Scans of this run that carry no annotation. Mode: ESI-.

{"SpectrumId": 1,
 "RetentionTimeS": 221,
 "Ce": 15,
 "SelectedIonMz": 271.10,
 "masses": [208.8676,209.8748,211.8666,97.9298,227.8839,136.9387,137.9355,216.8792,150.9740,224.8858,256.8305,140.0009,242.9538,206.8990,71.0005,166.8689,226.8789,228.8945,136.9325,138.9114,131.9008,185.0331],
 "heights": [1000,303,282,238,221,199,182,173,130,130,130,126,108,104,100,100,100,95,91,91,87,82]}

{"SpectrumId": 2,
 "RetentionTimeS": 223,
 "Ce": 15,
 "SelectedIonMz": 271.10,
 "masses": [208.8656,226.8768,227.8824,234.8247,209.8748,96.9610,228.8843,206.8739,228.8943,229.8897,121.9270,185.1596,263.2957,168.8634,210.8833,250.1136,76.9707,97.0396,175.8819,253.7290,121.1458,94.1160],
 "heights": [1000,372,233,179,157,130,130,121,121,108,103,103,99,94,90,81,76,74,72,72,72,67]}

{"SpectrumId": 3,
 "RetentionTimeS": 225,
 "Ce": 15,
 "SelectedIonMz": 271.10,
 "masses": [208.8673,209.8728,210.8814,244.8571,206.8739,138.9124,168.8938,255.1150,136.9402,226.8777,204.0771,210.8641,166.8659,159.8954,145.0164,227.8822,209.8811,144.0310,172.0398,173.8401,230.0628,177.9021],
 "heights": [1000,435,258,235,212,174,167,159,148,144,136,133,125,106,99,95,88,83,79,72,72,64]}

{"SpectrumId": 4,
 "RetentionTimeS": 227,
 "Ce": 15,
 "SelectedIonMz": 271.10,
 "masses": [228.8898,226.8767,136.9102,136.9368,208.8658,195.0708,137.9353,209.8688,176.9289,207.8555,202.9128,211.8652,157.0773,203.8570,107.0493,227.8852,227.0440,162.0670,138.9331,209.8875,212.8738,227.8556],
 "heights": [1000,984,815,696,554,489,391,391,380,348,337,315,304,283,272,272,261,250,239,239,239,239]}

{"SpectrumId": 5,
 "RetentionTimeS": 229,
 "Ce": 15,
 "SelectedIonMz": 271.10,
 "masses": [208.8671,200.8593,227.8833,225.8547,206.8948,203.0110,228.8937,149.9109,211.8652,158.9183,136.9346,158.9513,226.8819,212.8573,184.8755,192.8703,205.8750,207.8579,129.0547,138.9088,96.9392,137.0366],
 "heights": [1000,240,240,220,204,190,160,144,110,103,97,97,97,93,90,83,83,80,70,70,63,63]}

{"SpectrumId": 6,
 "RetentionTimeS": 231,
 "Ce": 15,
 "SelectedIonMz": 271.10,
 "masses": [208.8655,210.8813,226.8755,156.9077,238.0854,174.0466,110.9722,247.1731,154.9469,242.0966,228.8876,208.8716,206.9934,187.8479,156.0788,252.7931,207.8686,224.8989,227.8900,151.0263,224.8856,136.9372],
 "heights": [1000,885,624,472,396,388,379,337,329,329,320,304,236,228,219,219,211,211,202,194,185,160]}

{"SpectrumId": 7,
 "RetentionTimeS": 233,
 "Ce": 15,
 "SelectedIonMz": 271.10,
 "masses": [208.8681,227.8869,226.8792,200.9689,209.8748,155.9844,208.8626,163.1045,229.8995,159.8925,203.0131,211.8682,212.0686,210.2106,227.8557,212.0498,98.9850,230.8716,131.8979,228.8931,210.8582,187.1429],
 "heights": [1000,565,432,248,236,231,230,219,202,190,179,171,161,156,144,127,121,121,115,115,110,104]}

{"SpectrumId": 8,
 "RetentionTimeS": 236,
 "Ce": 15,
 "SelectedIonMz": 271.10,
 "masses": [209.8742,227.8857,208.8673,211.8616,136.9377,216.8795,147.8916,119.0602,136.9122,150.8897,138.9101,211.8742,210.8810,154.9182,210.8641,226.8795,226.8742,144.0499,225.8519,148.9038,207.8609,228.8964],
 "heights": [1000,888,837,646,411,376,340,277,277,270,255,255,248,241,234,215,203,192,184,177,177,170]}

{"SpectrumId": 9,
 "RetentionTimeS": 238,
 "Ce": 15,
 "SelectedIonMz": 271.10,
 "masses": [209.8742,208.8652,149.9114,158.9155,243.8678,136.9373,124.9358,136.9474,211.8627,186.9296,78.9580,209.2156,206.8739,211.8826,224.8803,201.0361,115.9220,204.8737,152.9186,229.8365,228.8930,228.8729],
 "heights": [1000,887,440,352,327,296,258,258,258,251,233,208,201,201,195,182,176,176,170,170,164,151]}

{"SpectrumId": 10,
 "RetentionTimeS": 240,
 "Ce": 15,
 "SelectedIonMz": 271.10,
 "masses": [228.8902,208.8665,226.8805,136.9372,95.9533,115.9225,125.0244,160.8865,231.0545,168.8619,130.9131,137.9890,244.8654,123.0572,253.0712,206.9014,147.8878,252.8425,190.8498,138.9102,157.9012,254.8027],
 "heights": [1000,933,931,532,410,360,338,324,295,230,201,194,194,187,187,180,173,173,158,151,151,151]}

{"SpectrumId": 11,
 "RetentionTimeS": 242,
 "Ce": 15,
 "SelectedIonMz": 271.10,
 "masses": [208.8665,136.9367,209.8745,227.8802,225.2071,226.8982,206.8739,221.8635,224.8596,192.8767,212.8820,228.8765,268.9445,151.8690,256.8752,252.8869,158.8913,226.8765,225.8309,207.8710,211.8654,244.8896],
 "heights": [1000,457,446,386,370,326,250,245,217,201,168,158,152,147,141,136,130,130,114,109,109,103]}

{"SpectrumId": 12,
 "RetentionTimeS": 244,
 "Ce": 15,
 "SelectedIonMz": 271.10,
 "masses": [208.8673,227.8590,228.8919,136.9346,87.0446,209.8759,148.9032,212.0371,116.9293,172.9107,138.9438,209.9034,207.8631,212.8804,226.8777,200.1421,137.9350,206.8972,184.9725,225.8526,158.9052,211.8192],
 "heights": [1000,679,505,437,365,336,325,302,296,296,290,255,232,226,226,215,203,203,197,197,186,174]}

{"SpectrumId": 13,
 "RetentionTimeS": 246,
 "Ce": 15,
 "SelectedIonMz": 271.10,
 "masses": [208.8667,115.9197,138.9117,226.8762,120.0200,229.8650,116.9340,210.8602,210.8831,137.9338,226.8866,211.8818,228.9098,158.8879,225.8308,183.8530,166.8683,202.0950,189.2180,159.8936,192.8767,209.8683],
 "heights": [1000,345,231,212,117,104,98,94,94,75,72,68,68,68,62,59,55,55,52,49,49,49]}

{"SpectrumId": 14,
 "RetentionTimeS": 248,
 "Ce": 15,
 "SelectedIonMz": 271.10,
 "masses": [208.8640,226.8790,207.8609,209.8748,164.8957,229.8938,208.8718,226.8712,188.9641,191.8750,156.0362,171.0428,154.8859,141.9813,137.0715,227.8855,229.8830,227.8755,139.0353,99.9240,230.8717,136.9382],
 "heights": [1000,547,347,320,310,306,250,198,184,179,163,163,158,146,142,131,126,126,121,110,110,100]}

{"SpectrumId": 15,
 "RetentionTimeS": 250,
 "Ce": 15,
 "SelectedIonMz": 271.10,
 "masses": [208.8659,226.8789,209.8734,136.9370,227.8821,138.9107,190.8771,227.8887,184.8629,168.8662,243.8603,207.8609,100.9346,142.8971,192.8756,159.8904,225.0316,246.8297,142.8893,206.8739,166.0004,193.8582],
 "heights": [1000,386,301,241,186,163,147,141,127,111,108,105,101,101,95,91,88,85,72,69,62,62]}

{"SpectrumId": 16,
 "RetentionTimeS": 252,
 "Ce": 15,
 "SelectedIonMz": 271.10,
 "masses": [209.8704,208.8679,208.8635,226.8810,137.9383,227.8848,210.8617,229.0983,169.0762,196.9274,158.8935,234.8435,136.9385,209.8795,243.8638,156.9057,167.0645,228.8931,140.9082,185.0392,230.9482,211.8779],
 "heights": [1000,759,636,611,521,521,390,296,282,217,210,202,195,195,195,166,166,166,159,159,152,151]}

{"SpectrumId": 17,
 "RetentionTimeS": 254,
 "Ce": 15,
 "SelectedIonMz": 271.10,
 "masses": [226.8784,208.8646,138.9079,115.9197,209.8715,209.8660,229.8752,227.8832,182.0646,159.0430,181.0199,208.8801,228.8964,102.9632,211.8863,210.8812,207.8214,155.9451,193.8667,209.8778,183.0690,191.8630],
 "heights": [1000,550,323,298,290,248,248,223,134,130,126,126,121,118,118,113,105,101,101,99,92,88]}

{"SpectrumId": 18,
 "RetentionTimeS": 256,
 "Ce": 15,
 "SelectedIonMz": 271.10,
 "masses": [136.9367,226.8790,208.8652,182.8779,228.8996,236.8718,209.8749,207.8589,192.8727,208.8720,228.8919,162.9114,170.8985,156.0542,180.9111,206.8964,227.8891,155.9614,207.0595,170.0385,221.9385,194.8684],
 "heights": [1000,800,359,264,253,251,223,220,193,191,188,180,180,180,172,172,154,141,141,128,123,114]}

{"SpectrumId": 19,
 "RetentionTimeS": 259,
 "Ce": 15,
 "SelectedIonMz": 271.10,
 "masses": [226.8779,208.8683,210.8827,209.8660,209.8721,115.9243,123.9276,218.8619,93.0336,129.9363,159.8933,227.0028,164.8972,207.8744,224.8825,174.8856,186.9406,228.8965,244.7557,229.0915,136.9345,207.8593],
 "heights": [1000,506,450,435,416,371,350,314,279,257,257,257,221,214,179,171,164,164,164,157,150,150]}

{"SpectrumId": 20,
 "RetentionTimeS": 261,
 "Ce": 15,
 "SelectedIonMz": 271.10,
 "masses": [226.8773,136.9334,208.8673,210.8809,228.8972,225.8777,148.8987,254.8850,169.0566,208.8804,210.8894,227.8826,209.8757,145.0401,199.0384,178.9054,225.8276,105.0519,225.0116,97.9861,130.9291,186.0590],
 "heights": [1000,612,558,557,480,344,324,311,298,285,247,240,201,195,182,175,175,162,162,156,143,143]}

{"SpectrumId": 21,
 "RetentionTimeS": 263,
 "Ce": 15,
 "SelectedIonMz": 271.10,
 "masses": [208.8670,210.8832,226.8744,227.8829,206.9022,120.0460,225.8405,207.8604,228.8948,138.9115,164.9968,149.9061,180.9964,210.8165,85.9436,142.0414,160.9217,246.8680,158.8936,143.0490,227.8883,206.8707],
 "heights": [1000,453,418,353,311,306,270,265,229,224,199,189,189,183,178,173,173,158,157,153,141,138]}

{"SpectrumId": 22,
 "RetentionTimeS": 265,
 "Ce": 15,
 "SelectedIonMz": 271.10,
 "masses": [208.8668,209.8740,138.9099,211.8612,192.0809,240.0753,137.9390,184.8734,115.9198,231.0512,227.8827,198.9239,205.1062,228.8965,226.8801,154.9557,147.8923,176.9140,202.0602,136.9372,202.8803,227.0228],
 "heights": [1000,554,448,396,328,282,281,243,243,220,198,186,186,181,167,158,153,153,136,130,130,130]}

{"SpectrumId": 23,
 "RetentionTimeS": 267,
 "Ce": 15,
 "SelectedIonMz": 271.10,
 "masses": [208.8665,226.8806,227.8800,214.0409,216.8791,208.8715,209.8764,151.9256,212.8833,141.0583,209.8690,197.0482,228.8834,154.9448,94.9406,236.0860,210.8736,229.8730,230.0509,112.0410,142.8945,160.8837],
 "heights": [1000,583,385,379,333,324,279,274,257,233,207,204,204,193,181,175,152,152,152,139,134,128]}

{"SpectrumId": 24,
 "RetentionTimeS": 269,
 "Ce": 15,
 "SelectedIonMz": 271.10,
 "masses": [208.8654,211.8619,226.8801,227.8822,228.8905,216.0836,226.8714,181.9358,116.0285,138.9094,255.9855,194.0435,136.9398,185.0628,206.8678,114.9497,225.8277,192.8726,238.7969,168.8645,127.9565,225.8539],
 "heights": [1000,861,632,574,487,443,428,426,409,409,356,348,321,296,278,261,261,252,235,209,200,183]}

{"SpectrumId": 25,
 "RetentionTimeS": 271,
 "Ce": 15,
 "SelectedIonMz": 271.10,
 "masses": [208.8674,228.8902,227.8857,226.8807,118.0289,154.9476,137.9330,168.0505,173.0620,138.9115,192.8711,117.0345,209.8726,259.0558,224.8629,216.0889,164.9294,198.0536,207.8616,243.1245,230.8920,211.8604],
 "heights": [1000,567,405,322,302,292,239,239,216,212,198,189,189,171,167,162,149,149,140,140,135,130]}

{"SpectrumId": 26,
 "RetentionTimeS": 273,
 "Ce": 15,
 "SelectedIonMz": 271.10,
 "masses": [209.8720,228.8909,226.8778,208.8658,111.0227,136.9372,192.8727,137.0533,209.8658,144.9250,199.0757,218.9104,212.0722,229.8864,133.0330,137.9365,210.8864,229.0982,208.8598,247.0496,228.8835,160.8921],
 "heights": [1000,927,788,691,643,327,321,279,278,255,188,188,170,170,164,158,158,158,154,151,151,144]}

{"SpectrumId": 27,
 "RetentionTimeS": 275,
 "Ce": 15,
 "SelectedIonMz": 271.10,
 "masses": [208.8682,209.8707,149.9085,160.0501,229.8927,226.8799,228.8896,199.0692,136.9367,199.9740,214.0547,224.8954,182.8802,228.8961,254.1067,185.8825,154.9450,201.8840,210.8719,213.0689,227.8817,189.9749],
 "heights": [1000,689,427,392,378,371,362,315,301,280,280,237,224,214,210,189,161,161,161,161,161,154]}

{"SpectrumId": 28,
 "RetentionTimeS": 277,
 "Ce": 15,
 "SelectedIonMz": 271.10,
 "masses": [208.8670,116.9268,228.8923,141.0215,227.8865,210.8148,147.0213,216.8795,242.0982,152.0372,210.8727,226.8784,150.8919,210.0615,152.9187,116.0373,138.9190,161.9139,228.8829,209.8462,225.8504,182.9574],
 "heights": [1000,804,728,609,565,543,522,522,511,489,486,478,457,424,391,370,370,359,348,326,315,304]}

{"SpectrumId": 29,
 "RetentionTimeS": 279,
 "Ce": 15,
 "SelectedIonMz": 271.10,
 "masses": [208.8669,136.9359,226.8763,228.8925,228.8724,121.0788,216.8521,206.8969,207.8568,206.8708,214.0977,166.8692,204.0754,192.8702,212.8781,137.0743,162.9080,228.8862,138.9130,147.0080,229.8755,102.0100],
 "heights": [1000,587,557,324,288,261,245,234,217,190,174,168,158,130,130,125,125,121,114,109,109,103]}

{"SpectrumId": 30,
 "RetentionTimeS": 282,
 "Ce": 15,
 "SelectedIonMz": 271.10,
 "masses": [208.8659,227.8860,100.9352,255.1124,211.8651,206.8973,147.0213,186.9095,211.8191,191.8630,145.0348,209.8720,139.8909,225.0083,194.0735,142.0671,227.8579,157.8892,188.9519,192.8676,208.8967,228.8699],
 "heights": [1000,631,415,415,396,308,264,258,245,239,226,220,214,214,208,195,189,189,189,189,170,164]}

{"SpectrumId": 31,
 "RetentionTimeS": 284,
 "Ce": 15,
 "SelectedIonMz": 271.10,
 "masses": [208.8660,226.8788,209.8638,136.9374,211.8574,152.8890,170.0584,150.0585,151.0664,204.0819,230.0674,199.0508,225.0692,137.0245,138.9114,144.0571,254.0942,227.8822,237.1181,210.0520,216.8683,206.8735],
 "heights": [1000,693,361,356,319,263,254,249,240,240,236,231,222,213,194,194,189,185,180,162,162,157]}

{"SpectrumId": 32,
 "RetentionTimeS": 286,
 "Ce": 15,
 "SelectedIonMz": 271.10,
 "masses": [226.8789,208.8682,217.8777,136.9397,96.0342,209.8727,252.9904,186.0573,138.9061,227.8866,208.8628,149.0480,194.8583,229.8912,200.9044,206.8990,144.9216,229.8729,106.0649,158.0623,227.8796,130.0300],
 "heights": [1000,691,566,544,500,485,448,353,348,313,290,265,250,235,228,221,213,213,206,206,202,198]}

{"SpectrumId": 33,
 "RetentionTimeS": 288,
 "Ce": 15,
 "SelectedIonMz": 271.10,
 "masses": [208.8647,171.0577,226.8762,228.8887,207.8559,120.9330,125.0604,136.9382,224.8828,184.9526,170.0384,244.0356,209.8668,141.0040,154.9135,254.7908,211.8778,118.9929,214.0790,152.0708,165.0544,212.0861],
 "heights": [1000,507,398,374,360,340,315,291,251,222,202,197,192,167,167,167,163,153,153,148,143,128]}

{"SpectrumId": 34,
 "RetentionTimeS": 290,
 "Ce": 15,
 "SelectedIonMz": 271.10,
 "masses": [208.8668,210.8700,226.8796,155.0476,209.8756,230.9013,228.8990,128.0491,192.8714,227.8736,204.0754,189.1065,220.0923,255.0956,193.0626,199.0747,227.0569,113.9263,159.0422,140.0681,224.8838,152.8727],
 "heights": [1000,474,417,393,333,308,284,275,261,261,256,246,242,204,194,175,175,171,161,142,137,133]}

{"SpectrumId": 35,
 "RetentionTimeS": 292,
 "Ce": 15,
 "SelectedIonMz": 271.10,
 "masses": [208.8690,209.8709,210.8721,149.9113,144.9593,226.8746,228.9857,117.0216,208.8631,228.8914,159.0587,210.8633,186.0385,154.9501,186.8561,117.0473,156.0432,185.0608,208.8844,210.8883,187.0127,200.0036],
 "heights": [1000,515,335,316,302,288,287,282,269,264,262,229,209,209,194,190,190,180,175,171,151,151]}

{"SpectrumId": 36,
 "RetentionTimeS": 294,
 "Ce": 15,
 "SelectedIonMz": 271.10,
 "masses": [226.8766,208.8664,227.8847,228.8948,136.9371,230.7586,229.8729,160.0400,271.0964,243.9461,164.9265,174.0110,191.8654,170.9609,186.0693,106.0401,211.8713,154.9500,227.8396,192.8702,205.1094,209.8822],
 "heights": [1000,905,786,707,477,468,441,415,371,353,327,327,327,309,282,282,278,274,274,265,265,265]}

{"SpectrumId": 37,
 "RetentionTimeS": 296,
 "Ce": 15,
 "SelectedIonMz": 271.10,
 "masses": [226.8753,135.0463,188.0740,210.8821,210.8618,208.8709,167.0217,166.8663,136.9351,214.0350,230.0882,228.8735,228.8957,208.8629,116.9280,210.0511,229.8902,198.0741,235.0328,243.0564,257.0474,214.0877],
 "heights": [1000,473,414,329,285,272,258,226,220,220,220,204,204,190,183,183,177,177,167,161,161,156]}

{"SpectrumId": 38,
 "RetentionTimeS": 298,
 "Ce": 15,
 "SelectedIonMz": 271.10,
 "masses": [208.8685,226.8760,115.9204,227.8891,245.2932,209.8713,183.0369,228.8958,254.9263,238.1119,210.8811,173.0740,149.9086,80.9703,147.8899,164.9846,190.0255,227.0951,226.0499,114.0331,187.0897,228.8365],
 "heights": [1000,504,297,203,192,188,184,184,180,158,150,147,139,135,124,124,124,124,117,105,102,102]}

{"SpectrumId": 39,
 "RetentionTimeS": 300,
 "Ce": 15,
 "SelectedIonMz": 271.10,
 "masses": [136.9365,208.8677,228.8908,211.8607,210.8836,226.8755,123.0225,226.0868,138.9087,198.9378,256.8443,211.8217,144.0445,150.0538,227.8828,209.2490,162.0651,209.0709,209.8753,211.8845,224.8805,137.0265],
 "heights": [1000,665,309,303,298,271,266,255,250,234,234,207,202,197,176,170,160,160,160,160,149,144]}

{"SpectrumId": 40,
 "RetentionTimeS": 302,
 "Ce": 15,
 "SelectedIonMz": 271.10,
 "masses": [116.9291,208.8685,226.8836,227.8761,138.9092,209.8745,211.8682,83.0240,207.8821,227.8849,228.8927,147.8894,206.8987,210.8611,244.0825,211.8819,138.9344,185.0358,235.0153,245.0924,171.0455,144.0438],
 "heights": [1000,933,848,722,653,607,586,560,560,551,507,493,493,493,467,453,400,399,387,387,373,360]}

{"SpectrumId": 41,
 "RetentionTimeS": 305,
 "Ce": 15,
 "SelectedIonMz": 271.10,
 "masses": [208.8650,226.8791,209.8743,209.8678,181.0196,210.8747,188.0603,199.8533,228.8866,158.8941,258.0625,134.0602,238.0585,186.1048,228.8932,180.8667,212.8699,209.8625,127.0015,148.0758,211.8840,213.0917],
 "heights": [1000,530,251,233,223,210,193,180,171,167,163,150,150,150,148,142,137,134,133,129,124,124]}

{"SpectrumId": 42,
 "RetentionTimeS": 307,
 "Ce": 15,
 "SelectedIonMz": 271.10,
 "masses": [187.0575,181.0843,84.9382,176.0352,226.8798,158.0055,226.8738,224.8795,159.8951,208.8623,202.0672,209.8658,229.0782,135.0180,138.0565,229.0661,148.8985,229.1075,189.0630,211.0997,181.1932,191.8645],
 "heights": [1000,709,699,645,586,548,532,516,505,505,495,495,444,409,398,381,376,376,365,355,333,333]}

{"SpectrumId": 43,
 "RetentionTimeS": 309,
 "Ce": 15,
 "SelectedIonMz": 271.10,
 "masses": [226.8778,210.8847,208.8651,244.0586,174.0654,138.9314,169.0465,153.0168,184.0230,253.0343,224.8207,227.1159,210.8719,171.0587,204.8328,216.8808,201.0670,209.8717,212.8779,138.9107,171.8980,233.1549],
 "heights": [1000,840,611,509,444,355,320,308,308,284,266,249,243,219,219,207,189,183,172,166,160,154]}

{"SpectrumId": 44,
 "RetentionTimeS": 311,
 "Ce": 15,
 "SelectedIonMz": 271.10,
 "masses": [208.8684,138.9134,209.8734,210.8923,173.0575,208.8625,166.9256,189.0688,65.0124,206.8987,226.8930,227.8785,176.8974,211.8656,147.0669,244.0961,210.8796,210.8733,146.0245,185.8802,211.0859,144.0454],
 "heights": [1000,916,697,465,401,373,366,359,338,296,296,296,282,265,260,211,209,205,204,204,197,190]}

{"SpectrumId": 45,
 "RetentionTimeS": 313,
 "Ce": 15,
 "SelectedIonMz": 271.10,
 "masses": [208.8658,226.8768,228.8943,169.0517,211.8631,169.0677,160.0417,135.0453,150.8990,210.8672,116.0512,154.9455,229.9615,152.9175,129.9337,216.1151,228.0695,194.0575,210.8730,256.8336,85.9455,99.9224],
 "heights": [1000,875,338,316,289,240,231,218,218,208,204,204,204,200,173,164,160,156,153,142,133,133]}

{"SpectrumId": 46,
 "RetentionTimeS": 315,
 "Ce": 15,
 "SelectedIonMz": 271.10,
 "masses": [208.8673,226.8757,202.9025,209.8727,111.0437,170.0615,229.8761,231.0675,253.8647,185.0417,216.0507,209.8819,214.0876,202.1001,174.0862,214.0381,130.9363,189.0449,137.0282,211.0923,232.0200,147.8918],
 "heights": [1000,688,497,451,387,382,353,347,283,277,260,248,243,231,220,220,214,208,202,202,197,191]}

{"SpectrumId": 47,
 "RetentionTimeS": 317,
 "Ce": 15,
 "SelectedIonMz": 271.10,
 "masses": [208.8648,226.8770,208.8708,209.8752,138.9059,150.0545,204.9041,174.0550,259.0946,149.0479,197.8757,130.0523,194.0643,109.0402,187.0482,131.0483,165.0777,134.0504,144.0681,115.9198,228.0465,182.0709],
 "heights": [1000,776,721,588,382,370,352,291,291,273,267,260,236,230,230,224,224,212,212,206,206,200]}

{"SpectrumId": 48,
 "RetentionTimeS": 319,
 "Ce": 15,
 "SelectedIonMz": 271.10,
 "masses": [138.9088,208.8659,136.9371,116.9127,172.0738,182.0628,226.8779,227.8844,208.8711,202.1294,134.0503,228.8917,219.8573,121.0421,186.0718,209.8741,135.0278,145.0265,187.0619,206.0566,210.8551,182.9841],
 "heights": [1000,938,644,596,596,596,556,513,506,505,444,444,414,394,374,374,354,354,344,344,344,313]}

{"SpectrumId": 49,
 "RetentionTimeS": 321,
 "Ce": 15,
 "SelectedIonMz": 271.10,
 "masses": [208.8656,226.8793,211.8657,209.8709,205.0452,154.9420,163.0520,176.0742,209.8649,136.9350,150.0563,194.0815,204.0664,158.8961,211.8805,228.0195,210.8843,243.8634,186.0664,169.0747,232.0891,166.0425],
 "heights": [1000,695,487,391,390,362,362,362,354,333,326,298,298,291,291,284,277,270,262,248,241,234]}

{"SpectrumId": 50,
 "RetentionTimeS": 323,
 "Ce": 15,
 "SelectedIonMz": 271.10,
 "masses": [170.0614,186.0360,235.0721,204.8648,171.0115,165.0751,170.0706,94.9947,211.8602,182.8812,209.8742,99.9463,187.0721,202.9064,185.0712,227.8834,199.8469,201.0477,230.0966,132.9041,202.8839,226.8813],
 "heights": [1000,933,760,640,626,613,600,586,573,547,507,493,493,493,480,480,453,453,413,400,387,387]}

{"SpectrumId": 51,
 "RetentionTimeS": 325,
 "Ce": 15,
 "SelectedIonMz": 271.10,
 "masses": [208.8656,209.8737,199.0497,145.0391,227.8767,226.0537,228.8906,226.8756,158.8903,131.0338,138.9120,174.0581,213.0794,145.0775,162.9044,245.0599,214.0339,210.8801,138.0570,243.8604,247.1923,104.9666],
 "heights": [1000,895,775,708,513,462,462,430,403,380,380,343,328,313,313,306,268,265,261,261,261,253]}

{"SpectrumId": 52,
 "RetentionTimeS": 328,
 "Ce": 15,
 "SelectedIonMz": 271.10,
 "masses": [254.0209,209.8638,208.8650,210.8836,229.0975,155.9448,174.9370,212.0770,209.8721,145.0800,136.9365,184.0543,186.0801,229.1059,178.0853,226.8737,243.0464,254.0940,139.0331,207.8585,149.9095,228.0531],
 "heights": [1000,747,673,664,619,617,607,589,584,580,570,558,554,552,533,527,523,514,495,495,430,393]}

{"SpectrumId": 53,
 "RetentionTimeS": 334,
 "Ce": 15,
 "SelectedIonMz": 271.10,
 "masses": [208.8665,230.0647,158.0372,230.0459,228.0714,136.9360,224.0928,137.0307,227.8879,209.8751,210.0389,148.8987,157.8922,213.0346,254.0176,148.0732,201.8850,226.2449,161.0434,229.8757,160.0387,212.0741],
 "heights": [1000,275,272,176,163,150,150,147,140,131,131,128,125,122,122,118,106,106,102,102,102,99]}

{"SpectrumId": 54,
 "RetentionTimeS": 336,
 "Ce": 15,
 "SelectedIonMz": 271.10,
 "masses": [208.8669,226.8762,209.8729,228.8922,210.0294,113.0356,229.0876,256.0701,160.0409,253.0636,227.8877,157.0539,125.0585,148.0793,200.0822,212.0676,68.0502,205.0616,168.9947,169.0442,180.0706,180.8900],
 "heights": [1000,735,496,494,423,401,330,324,313,313,308,253,225,220,220,214,203,198,192,192,187,187]}

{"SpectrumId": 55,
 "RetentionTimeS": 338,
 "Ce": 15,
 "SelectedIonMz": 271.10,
 "masses": [193.0767,192.9784,208.8660,215.0193,111.0473,136.9369,194.0811,227.8819,183.0658,176.8939,257.0310,209.8669,226.8958,262.1436,160.0704,226.8792,154.0532,203.9648,133.0143,172.0811,208.0668,204.0899],
 "heights": [1000,353,208,185,147,138,101,100,92,90,85,83,83,77,74,74,68,67,66,61,59,55]}

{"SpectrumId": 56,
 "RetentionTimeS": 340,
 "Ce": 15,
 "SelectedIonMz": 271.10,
 "masses": [193.0774,194.0818,208.8659,155.0524,226.8776,227.8838,208.0679,136.9318,158.0571,130.9697,211.8637,227.9673,213.0053,117.0443,170.0412,115.9199,116.0716,209.8756,208.0920,157.9295],
 "heights": [1000,164,73,51,47,40,40,38,36,35,27,27,27,26,26,26,22,22,22,21]}

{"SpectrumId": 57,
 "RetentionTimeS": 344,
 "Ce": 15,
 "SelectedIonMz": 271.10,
 "masses": [193.0778,209.8745,208.8652,110.9396,106.0670,138.9113,149.0797,212.1096,213.0820,228.8941,240.0790,204.1192,122.8915,148.0765,257.0960,172.0423,226.8794,203.0707,183.0561,140.0057,187.1211,147.0316],
 "heights": [1000,332,285,261,249,240,207,207,195,182,182,179,173,164,161,149,140,137,134,131,131,122]}

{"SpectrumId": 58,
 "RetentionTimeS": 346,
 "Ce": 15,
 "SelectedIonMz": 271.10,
 "masses": [208.8669,226.8761,148.0762,113.9277,215.0009,158.0368,188.0751,210.8826,228.8962,109.0642,231.1237,209.8723,157.9288,230.0441,144.0355,103.0299,204.0279,224.8676,135.0114,160.0166,201.0168,229.0955],
 "heights": [1000,570,342,276,276,228,224,219,215,211,206,205,193,180,171,167,162,162,158,158,158,158]}

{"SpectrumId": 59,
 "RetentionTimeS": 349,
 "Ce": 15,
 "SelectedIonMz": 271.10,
 "masses": [208.8618,136.9380,208.8680,200.0732,210.8835,224.8599,186.0600,135.0197,119.0141,258.0857,227.0658,186.0677,165.0649,99.9273,173.0459,192.8689,188.1004,208.9175,140.0831,193.0727,198.0513,172.0624],
 "heights": [1000,899,840,468,432,383,362,359,340,334,322,314,298,267,261,255,249,249,243,243,237,231]}

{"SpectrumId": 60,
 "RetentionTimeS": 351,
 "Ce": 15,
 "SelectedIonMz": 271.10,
 "masses": [208.8684,226.8768,188.0228,185.0916,132.8984,175.9145,237.0998,147.0547,193.8692,202.0677,232.0009,144.0463,173.0342,173.0574,209.8680,210.8858,211.8631,228.8940,245.8614,136.0404,144.9482,214.0607],
 "heights": [1000,954,578,545,526,526,456,437,417,379,372,353,353,334,327,289,288,286,276,270,270,270]}

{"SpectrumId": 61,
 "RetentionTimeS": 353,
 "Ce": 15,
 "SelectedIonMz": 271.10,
 "masses": [208.8662,215.0831,241.0743,227.0741,214.0372,208.8711,122.0254,143.0522,198.0571,152.9834,200.0616,187.0275,228.8904,188.0842,223.0536,209.8747,177.9560,215.0699,245.0874,105.0531,200.0740,210.0562],
 "heights": [1000,915,580,507,491,468,464,457,437,403,398,396,375,328,321,311,307,302,293,287,266,266]}

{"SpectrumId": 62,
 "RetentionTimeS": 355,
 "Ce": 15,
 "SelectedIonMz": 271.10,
 "masses": [208.8665,215.0842,256.1081,186.0687,243.0755,226.0141,253.9705,158.9345,184.0508,204.0789,185.0357,203.0818,204.0251,248.1337,227.0861,226.8776,241.8947,210.8851,158.9014,215.0043,189.1259,241.0456],
 "heights": [1000,589,358,302,277,252,252,232,232,232,222,222,222,217,207,202,202,199,197,197,191,191]}

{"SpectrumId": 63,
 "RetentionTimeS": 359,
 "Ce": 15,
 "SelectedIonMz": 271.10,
 "masses": [208.8670,109.9052,144.0411,206.8769,226.8763,227.0367,209.0068,137.9341,154.9499,160.0750,184.0409,168.0483,200.0659,172.0768,200.8930,113.0618,206.8956,256.0913,184.0497,186.0556,87.0097,217.1022],
 "heights": [1000,687,584,464,416,385,361,325,295,289,285,271,253,235,235,229,223,223,217,217,211,211]}

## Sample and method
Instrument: Waters SYNAPT G2-S
